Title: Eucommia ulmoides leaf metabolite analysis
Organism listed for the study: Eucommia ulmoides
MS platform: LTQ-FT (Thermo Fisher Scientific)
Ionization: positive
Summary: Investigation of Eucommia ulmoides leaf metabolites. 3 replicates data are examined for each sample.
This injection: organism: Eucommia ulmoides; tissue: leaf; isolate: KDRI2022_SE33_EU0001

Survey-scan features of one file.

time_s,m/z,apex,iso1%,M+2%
1009,559.164,4.7e4,19,-
1009,889.197,4.4e4,47,11
1009,867.197,4.1e4,58,16
1009,1124.683,3.8e4,-,-
1009,380.032,3.6e4,-,-
1009,309.998,3.4e4,-,-
1009,235.177,2.9e4,-,-
1009,376.029,2.8e4,-,-
1009,271.188,1.7e4,-,-
1009,379.039,1.6e4,-,-
1009,609.294,1.5e4,-,-
1009,311.995,1.3e4,-,-
1018,451.177,2.5e4,-,-
1019,515.174,6.6e4,20,-
1019,510.218,5.6e4,17,-
1019,357.152,1.9e4,-,-
1021,504.172,7.0e4,25,-
1021,526.154,3.1e4,27,-
1023,319.136,4.3e4,14,-
1023,457.132,1.6e4,-,-
1025,336.173,2.2e4,-,-
1029,357.152,6.5e4,16,-
1029,335.162,2.1e4,-,-
1029,357.143,1.7e4,13,-
1029,691.316,1.7e4,-,-
1030,554.208,2.9e4,30,-
1030,774.267,1.8e4,-,-
1030,498.176,1.7e4,35,-
1032,235.181,5.7e4,-,-
1032,446.223,4.8e4,18,-
1032,451.165,2.4e4,18,-
1032,383.131,1.4e4,-,-
1032,271.188,1.4e4,-,-
1041,235.181,5.1e4,-,-
1041,487.142,2.7e4,-,-
1041,482.187,1.9e4,-,-
1042,373.140,3.8e4,20,-
1042,377.042,2.5e4,-,-
1042,779.223,1.8e4,25,-
1044,774.267,2.1e4,49,-
1046,432.162,4.4e4,16,-
1046,577.177,1.9e4,-,-
1046,810.902,1.9e4,49,-
1048,235.177,3.1e4,13,-
1048,379.039,1.7e4,-,-
1048,1118.724,1.6e4,-,-
1048,271.188,1.5e4,-,-
1051,380.032,3.7e4,-,-
1051,746.236,2.6e4,-,-
1052,1123.680,5.5e4,-,-
1052,811.420,3.5e4,-,-
1052,383.121,2.0e4,-,-
1052,1125.686,1.9e4,-,-
1054,378.176,7.1e4,15,-
1054,361.149,2.5e4,32,-
1054,743.274,1.7e4,43,-
1054,378.166,1.4e4,-,-
1056,235.181,6.7e4,18,-
1056,495.151,1.8e4,-,-
1056,298.150,1.4e4,-,-
1058,717.295,6.0e4,37,-
1058,695.313,2.8e4,48,-
1060,669.333,7.0e4,42,-
1060,691.316,5.0e4,27,-
1060,357.143,4.8e4,-,-
1060,335.162,4.2e4,22,-
1060,380.032,3.5e4,-,-
1060,357.148,2.7e4,-,-
1060,595.121,2.1e4,43,-
1060,317.160,1.9e4,-,-
1060,929.309,1.8e4,-,-
1060,335.167,1.5e4,-,-
1060,591.325,1.5e4,-,-
1060,271.188,1.4e4,-,-
1060,717.282,1.4e4,34,-
1060,712.339,1.4e4,-,-
1060,951.292,1.4e4,-,-
1062,617.127,1.8e4,-,-
1066,398.113,3.4e4,-,-
1066,610.275,1.4e4,-,-
1066,391.121,1.3e4,-,-
1067,235.181,6.6e4,-,-
1067,374.613,5.3e4,-,-
1067,748.245,1.7e4,-,-
1067,325.092,1.6e4,-,-
1067,601.213,1.6e4,-,-
1067,641.206,1.4e4,-,-
1069,397.106,6.1e4,-,-
1069,1142.347,6.1e4,114,-
1069,213.075,3.4e4,-,-
1069,768.211,2.2e4,104,-
1069,385.606,1.5e4,-,-
1072,771.218,5.1e4,31,-
1072,249.742,1.9e4,60,-
1072,213.072,1.5e4,-,-
1072,393.154,1.3e4,-,-
1075,375.110,6.5e4,-,-
1075,771.193,6.3e4,31,-
1075,373.140,5.7e4,20,11
1075,374.634,4.9e4,12,-
